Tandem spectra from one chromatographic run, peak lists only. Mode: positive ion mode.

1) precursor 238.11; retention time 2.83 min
138.0144 [25]; 151.9939 [33]; 154.0101 [30]; 164.1017 [32]; 166.0042 [27]; 176.0379 [53]; 178.0323 [103]; 178.9901 [40]; 180.1385 [26]; 181.9734 [27]; 192.0052 [172]; 193.0622 [33]; 194.0630 [119]; 202.0866 [47]; 206.1136 [24]; 207.1555 [25]; 210.1296 [75]; 220.0445 [1000]; 221.0533 [140]

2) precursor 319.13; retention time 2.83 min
170.0618 [23]; 188.0900 [43]; 203.0216 [21]; 204.1934 [27]; 213.8864 [29]; 214.9307 [24]; 229.9808 [28]; 237.1524 [21]; 245.2280 [57]; 248.0984 [23]; 257.1113 [55]; 258.1281 [52]; 259.0740 [85]; 259.9661 [56]; 273.1296 [156]; 274.1692 [76]; 275.1381 [196]; 276.0398 [35]; 283.0661 [152]; 287.2035 [27]; 291.0508 [101]; 301.0213 [1000]; 302.0425 [307]; 310.1841 [49]

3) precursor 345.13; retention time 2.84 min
210.9606 [29]; 215.9907 [29]; 226.2730 [21]; 244.2329 [23]; 245.0438 [21]; 256.1458 [34]; 257.0192 [21]; 263.0293 [26]; 265.2685 [29]; 270.0994 [25]; 272.8908 [22]; 281.2444 [32]; 282.1933 [31]; 283.1112 [75]; 283.9203 [38]; 285.0929 [68]; 286.1269 [58]; 299.0604 [197]; 299.9479 [39]; 301.1595 [148]; 301.9904 [45]; 309.0307 [107]; 310.0956 [58]; 313.1260 [31]; 317.2289 [66]; 326.2112 [108]; 327.0885 [1000]; 328.1435 [238]

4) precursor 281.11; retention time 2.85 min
134.0380 [27]; 137.9601 [24]; 164.0139 [66]; 165.0093 [47]; 179.1785 [29]; 191.0384 [30]; 193.1470 [36]; 194.1544 [43]; 195.2068 [30]; 217.0593 [28]; 219.0861 [104]; 219.9763 [59]; 221.0253 [70]; 222.0504 [36]; 234.1095 [50]; 235.0829 [148]; 236.0943 [78]; 237.1620 [157]; 238.0567 [35]; 239.1754 [24]; 244.1643 [29]; 245.0832 [143]; 251.1483 [24]; 252.0960 [33]; 253.1381 [59]; 262.0948 [188]; 263.0393 [1000]; 264.0364 [132]

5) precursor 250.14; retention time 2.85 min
144.8917 [21]; 169.0280 [43]; 177.1194 [24]; 178.0325 [23]; 186.0875 [24]; 188.0821 [44]; 189.0272 [26]; 190.0992 [62]; 191.0563 [33]; 201.0529 [194]; 204.0764 [169]; 205.0359 [40]; 206.0170 [148]; 208.1030 [23]; 213.9203 [26]; 222.1093 [112]; 231.1716 [25]; 232.0962 [1000]; 233.0589 [108]; 240.8413 [34]

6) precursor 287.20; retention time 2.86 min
107.9719 [38]; 124.9601 [63]; 126.0251 [138]; 128.1086 [21]; 143.0120 [80]; 144.1358 [65]; 194.1444 [32]; 200.0810 [31]; 206.1366 [24]; 212.0941 [45]; 213.0596 [47]; 223.0905 [39]; 224.9801 [40]; 226.0928 [33]; 227.0667 [95]; 228.1340 [49]; 241.0836 [104]; 242.0843 [46]; 243.1018 [112]; 244.1061 [39]; 245.0347 [28]; 251.1422 [157]; 255.1602 [39]; 257.0095 [20]; 259.0045 [51]; 268.0426 [29]; 269.0927 [1000]; 270.1454 [117]

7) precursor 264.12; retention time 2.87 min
134.1084 [88]; 152.0319 [29]; 156.0029 [31]; 159.9904 [30]; 162.0263 [181]; 164.0719 [32]; 176.1058 [35]; 178.1136 [82]; 186.0909 [26]; 188.1159 [41]; 190.0153 [62]; 190.9718 [30]; 192.0335 [75]; 200.0429 [66]; 202.0751 [140]; 204.0792 [91]; 205.1709 [50]; 206.1492 [53]; 216.0933 [34]; 218.0602 [305]; 219.0656 [109]; 220.0619 [323]; 221.1195 [45]; 228.0640 [99]; 231.9609 [35]; 235.9988 [70]; 246.0908 [1000]; 247.0518 [131]

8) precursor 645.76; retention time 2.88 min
442.2601 [61]; 454.1226 [59]; 470.0669 [91]; 540.1243 [95]; 542.1138 [56]; 556.2002 [62]; 558.4876 [104]; 565.2176 [53]; 572.4615 [55]; 583.2042 [99]; 584.1393 [119]; 591.2244 [179]; 592.6824 [97]; 599.0311 [130]; 600.1871 [164]; 601.1908 [282]; 602.2643 [136]; 608.9456 [136]; 609.5738 [81]; 610.2733 [101]; 611.1285 [120]; 614.6930 [63]; 618.2886 [80]; 623.9711 [54]; 626.4121 [59]; 626.9999 [1000]; 627.9869 [989]; 629.1367 [113]

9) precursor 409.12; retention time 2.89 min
294.2114 [24]; 321.0765 [26]; 345.0938 [38]; 347.3073 [92]; 349.2969 [50]; 350.1355 [29]; 355.0764 [30]; 362.0856 [21]; 363.1035 [168]; 364.1290 [62]; 365.1218 [160]; 366.1801 [49]; 373.0169 [113]; 374.1708 [29]; 381.2831 [34]; 390.2106 [123]; 391.1256 [1000]; 392.0797 [263]; 400.1359 [26]

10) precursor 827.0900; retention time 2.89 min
327.3085 [168]; 344.2942 [186]; 381.3963 [146]; 389.2318 [337]; 401.1577 [138]; 406.1129 [138]; 473.2633 [236]; 513.2213 [220]; 533.2277 [269]; 579.8655 [176]; 609.1674 [368]; 639.7847 [261]; 653.3463 [182]; 656.3944 [240]; 667.4461 [215]; 678.1545 [235]; 679.1589 [157]; 724.1253 [551]; 725.2555 [328]; 748.3320 [211]; 777.8503 [244]; 783.0616 [400]; 791.2392 [164]; 800.0675 [250]; 804.8140 [1000]; 808.7626 [983]; 809.3434 [743]; 810.1802 [175]

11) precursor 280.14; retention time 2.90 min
164.0783 [1000]; 176.1472 [22]; 191.9918 [24]; 194.0764 [32]; 206.1325 [30]; 208.0031 [20]; 218.0605 [36]; 219.0932 [21]; 220.0690 [67]; 234.1000 [118]; 235.1461 [41]; 236.1440 [93]; 238.0702 [26]; 244.1896 [51]; 248.1287 [21]; 252.2089 [38]; 261.0892 [39]; 262.0575 [594]; 263.1014 [117]; 270.9641 [22]

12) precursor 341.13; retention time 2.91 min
267.0503 [33]; 279.0721 [43]; 280.0825 [29]; 281.2377 [59]; 295.1248 [109]; 296.1012 [48]; 297.1314 [108]; 298.1956 [30]; 305.0297 [107]; 310.9519 [33]; 313.1734 [24]; 322.3208 [71]; 323.0201 [1000]; 324.0688 [157]

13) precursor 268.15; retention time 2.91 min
150.0469 [23]; 166.1072 [21]; 168.0507 [28]; 176.1605 [21]; 180.1621 [26]; 182.0999 [63]; 184.1579 [26]; 190.1742 [28]; 192.1456 [23]; 194.0516 [108]; 196.1096 [31]; 204.1528 [42]; 206.0809 [98]; 208.0438 [282]; 209.0601 [43]; 210.0948 [31]; 222.1817 [161]; 223.1883 [34]; 224.0526 [129]; 225.0743 [21]; 226.1390 [26]; 232.0140 [114]; 233.0949 [21]; 236.0609 [21]; 240.1807 [72]; 250.0578 [1000]; 250.9426 [157]; 259.2966 [29]

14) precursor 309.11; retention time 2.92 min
166.1872 [24]; 221.0817 [30]; 222.0892 [20]; 231.0039 [20]; 234.1580 [23]; 235.1090 [23]; 245.1339 [24]; 246.0835 [42]; 247.0687 [74]; 248.0822 [46]; 249.0320 [45]; 250.0609 [47]; 262.2017 [55]; 263.0746 [123]; 264.1161 [107]; 265.1246 [142]; 266.2443 [22]; 272.1954 [26]; 273.0759 [61]; 280.2094 [31]; 281.1226 [45]; 290.1074 [268]; 291.0526 [1000]; 292.0525 [116]; 309.1128 [154]

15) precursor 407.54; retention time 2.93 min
206.2483 [24]; 260.1035 [23]; 261.1022 [26]; 264.1440 [23]; 308.1057 [34]; 309.2007 [30]; 318.1187 [58]; 319.0468 [28]; 327.1945 [64]; 328.0688 [57]; 343.1657 [58]; 344.1372 [45]; 345.1139 [81]; 346.1210 [80]; 347.2779 [80]; 347.9832 [66]; 353.9997 [29]; 361.1613 [148]; 362.0611 [149]; 363.1548 [230]; 364.0955 [150]; 371.0293 [148]; 372.0199 [130]; 377.3040 [30]; 379.1720 [28]; 389.0921 [1000]; 390.0975 [918]; 391.1850 [96]

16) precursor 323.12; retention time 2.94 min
198.0983 [22]; 215.8566 [31]; 233.1088 [29]; 243.1011 [22]; 249.2589 [23]; 259.0844 [44]; 261.0918 [81]; 262.0606 [26]; 263.0545 [31]; 264.1570 [34]; 277.0886 [108]; 278.0679 [33]; 279.1427 [145]; 280.1097 [59]; 287.0371 [95]; 288.1023 [55]; 293.1480 [25]; 294.2649 [24]; 295.1398 [43]; 305.0076 [1000]; 306.0557 [215]

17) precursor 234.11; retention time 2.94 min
118.0271 [26]; 146.1024 [33]; 148.0741 [37]; 161.8921 [47]; 164.0711 [20]; 170.1230 [37]; 172.0975 [36]; 172.9584 [24]; 174.1329 [65]; 175.1212 [53]; 175.9572 [46]; 177.9182 [48]; 188.0806 [139]; 189.1043 [33]; 190.0520 [194]; 191.1318 [30]; 192.0821 [125]; 196.1068 [30]; 198.0912 [48]; 199.0618 [22]; 202.0871 [38]; 205.1361 [37]; 206.0674 [128]; 211.8527 [28]; 216.0530 [1000]; 216.9690 [207]; 219.0008 [75]

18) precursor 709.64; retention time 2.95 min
297.1123 [52]; 352.2597 [49]; 366.3692 [51]; 378.1988 [57]; 409.0394 [54]; 451.1117 [55]; 458.9845 [51]; 529.0644 [66]; 551.1364 [54]; 583.9677 [108]; 602.7779 [70]; 619.0894 [52]; 620.1425 [89]; 630.0811 [76]; 636.7460 [59]; 642.6005 [144]; 647.1551 [53]; 649.0674 [50]; 651.2932 [74]; 663.1641 [126]; 663.9969 [113]; 665.0810 [427]; 666.2219 [91]; 672.8878 [160]; 674.0510 [244]; 677.3667 [54]; 691.1643 [1000]; 692.2720 [532]

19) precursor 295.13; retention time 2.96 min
206.0732 [26]; 221.1452 [20]; 232.1590 [30]; 233.0677 [64]; 234.0342 [40]; 235.1096 [48]; 236.0458 [31]; 249.1333 [87]; 250.1149 [57]; 251.1571 [209]; 252.0658 [24]; 259.1231 [78]; 267.1988 [47]; 276.1133 [147]; 277.0087 [1000]; 278.1295 [156]

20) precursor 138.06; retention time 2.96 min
82.0338 [137]; 96.0096 [1000]; 97.0430 [290]; 106.9947 [42]; 109.1125 [46]; 110.0379 [294]; 110.9771 [414]; 119.9848 [639]; 120.8962 [439]; 123.1614 [34]

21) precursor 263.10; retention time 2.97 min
147.0487 [62]; 147.8866 [151]; 160.0916 [42]; 161.9383 [51]; 174.0856 [58]; 176.1005 [66]; 190.1548 [47]; 199.0777 [60]; 199.9122 [41]; 202.1183 [134]; 203.0591 [102]; 204.1197 [136]; 205.0828 [44]; 216.0434 [103]; 217.0446 [162]; 218.0910 [264]; 218.9726 [296]; 220.0803 [72]; 221.0937 [84]; 227.1608 [47]; 228.0077 [66]; 231.1629 [41]; 232.0328 [43]; 234.2640 [52]; 235.1454 [109]; 244.0817 [410]; 245.0922 [1000]; 246.0677 [563]

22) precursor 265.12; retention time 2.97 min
101.9853 [46]; 122.1483 [26]; 123.0297 [30]; 162.1555 [36]; 163.0287 [42]; 164.0886 [36]; 172.2017 [25]; 175.0636 [25]; 177.0612 [24]; 179.1322 [56]; 189.9616 [37]; 193.0691 [28]; 201.0895 [25]; 203.0788 [66]; 204.0592 [43]; 204.9702 [65]; 206.1545 [34]; 209.0199 [24]; 219.0813 [196]; 220.0935 [56]; 221.0834 [199]; 222.1492 [32]; 229.1156 [41]; 235.1674 [37]; 237.0478 [96]; 247.0791 [1000]; 248.0138 [190]; 256.1432 [23]

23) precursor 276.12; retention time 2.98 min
128.0760 [30]; 150.1311 [31]; 171.9627 [82]; 186.0262 [29]; 202.1322 [47]; 203.2052 [44]; 204.1644 [43]; 205.1747 [31]; 212.1724 [67]; 214.2086 [81]; 215.0924 [43]; 216.0751 [151]; 217.0836 [78]; 218.0426 [39]; 230.0071 [271]; 230.9641 [90]; 231.9689 [282]; 233.1299 [101]; 233.8851 [55]; 240.1540 [107]; 241.0753 [76]; 244.2206 [56]; 246.9325 [28]; 248.0508 [100]; 257.1771 [61]; 258.1136 [1000]; 259.0044 [203]; 267.1552 [51]

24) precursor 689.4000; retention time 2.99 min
297.9843 [34]; 307.2116 [53]; 347.1059 [42]; 350.1227 [44]; 400.1688 [59]; 425.2013 [49]; 495.3055 [34]; 512.2678 [50]; 527.7456 [65]; 543.5672 [34]; 547.1699 [38]; 564.8907 [46]; 590.8776 [52]; 601.6386 [52]; 626.8255 [87]; 638.8315 [36]; 640.9307 [37]; 643.0313 [56]; 644.1125 [51]; 645.2487 [291]; 647.4635 [38]; 648.8860 [55]; 653.1971 [301]; 658.1412 [39]; 668.9589 [48]; 671.0319 [1000]; 672.0323 [560]; 680.3428 [41]

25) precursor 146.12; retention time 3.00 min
74.9625 [26]; 81.9355 [24]; 84.9047 [22]; 89.1101 [22]; 99.9739 [1000]; 103.9592 [60]; 113.9315 [25]; 117.9409 [39]; 127.9543 [333]; 128.9665 [137]

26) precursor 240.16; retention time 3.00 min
172.0638 [44]; 176.0650 [39]; 178.0430 [38]; 180.0796 [146]; 180.9410 [35]; 182.0515 [52]; 184.1880 [25]; 194.0780 [137]; 195.0370 [45]; 196.0048 [60]; 198.1109 [66]; 204.0717 [71]; 208.0127 [36]; 212.0530 [51]; 222.0888 [1000]; 222.9696 [111]

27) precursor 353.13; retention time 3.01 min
263.0715 [22]; 273.0566 [26]; 279.1255 [23]; 289.0381 [41]; 291.0241 [86]; 292.0946 [40]; 293.0168 [39]; 294.0910 [28]; 299.2382 [20]; 306.1671 [24]; 307.0119 [133]; 308.1680 [68]; 309.0934 [140]; 310.0875 [31]; 317.0940 [122]; 318.0252 [36]; 325.3253 [42]; 334.0867 [172]; 335.0617 [1000]; 336.0468 [183]

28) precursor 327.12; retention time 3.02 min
237.1377 [26]; 253.1130 [24]; 263.1529 [27]; 264.0280 [24]; 265.0992 [59]; 267.0339 [35]; 268.1111 [24]; 281.1267 [112]; 282.0401 [35]; 283.0880 [93]; 291.0819 [126]; 292.1531 [23]; 299.0853 [42]; 308.1489 [54]; 309.0576 [1000]; 310.0646 [133]

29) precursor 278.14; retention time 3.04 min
96.0315 [23]; 188.1227 [20]; 190.2113 [26]; 192.1880 [21]; 204.0436 [32]; 206.0018 [51]; 214.0646 [32]; 216.0722 [56]; 216.9998 [35]; 218.0721 [72]; 219.1342 [22]; 232.1058 [177]; 233.0626 [55]; 234.1113 [110]; 235.1958 [25]; 236.1791 [23]; 242.0688 [112]; 243.1424 [24]; 248.9952 [29]; 250.0949 [75]; 260.0882 [1000]; 261.0880 [116]; 263.1141 [22]; 278.1403 [360]

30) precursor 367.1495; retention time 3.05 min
143.9569 [33]; 229.0118 [158]; 230.1050 [33]; 246.9888 [265]; 254.0660 [24]; 271.0907 [73]; 276.2396 [27]; 277.2452 [28]; 294.2236 [24]; 295.0105 [33]; 296.1141 [29]; 303.1083 [27]; 303.9853 [60]; 305.1223 [72]; 306.0641 [44]; 307.0670 [44]; 308.1636 [31]; 320.0660 [49]; 321.1082 [106]; 322.1591 [87]; 323.1460 [130]; 324.1453 [35]; 331.1034 [138]; 332.1711 [55]; 339.1170 [29]; 348.1563 [239]; 349.0663 [1000]; 350.0109 [249]

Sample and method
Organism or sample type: Spheciospongia vesparium
Acquired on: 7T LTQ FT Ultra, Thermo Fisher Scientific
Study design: Dissolved organic matter in reef seawater was profiled to test how sponge metabolism changes its composition. Seawater entering (inhalant) and exiting (exhalent) two Caribbean sponge species was compared with off reef seawater.
Run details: setting: near-shore hard bottom reef; method: reverse phase LC, positive ESI, FT-ICR; treatment: inhalant reef water; material: seawater dissolved organic matter extract
Dataset: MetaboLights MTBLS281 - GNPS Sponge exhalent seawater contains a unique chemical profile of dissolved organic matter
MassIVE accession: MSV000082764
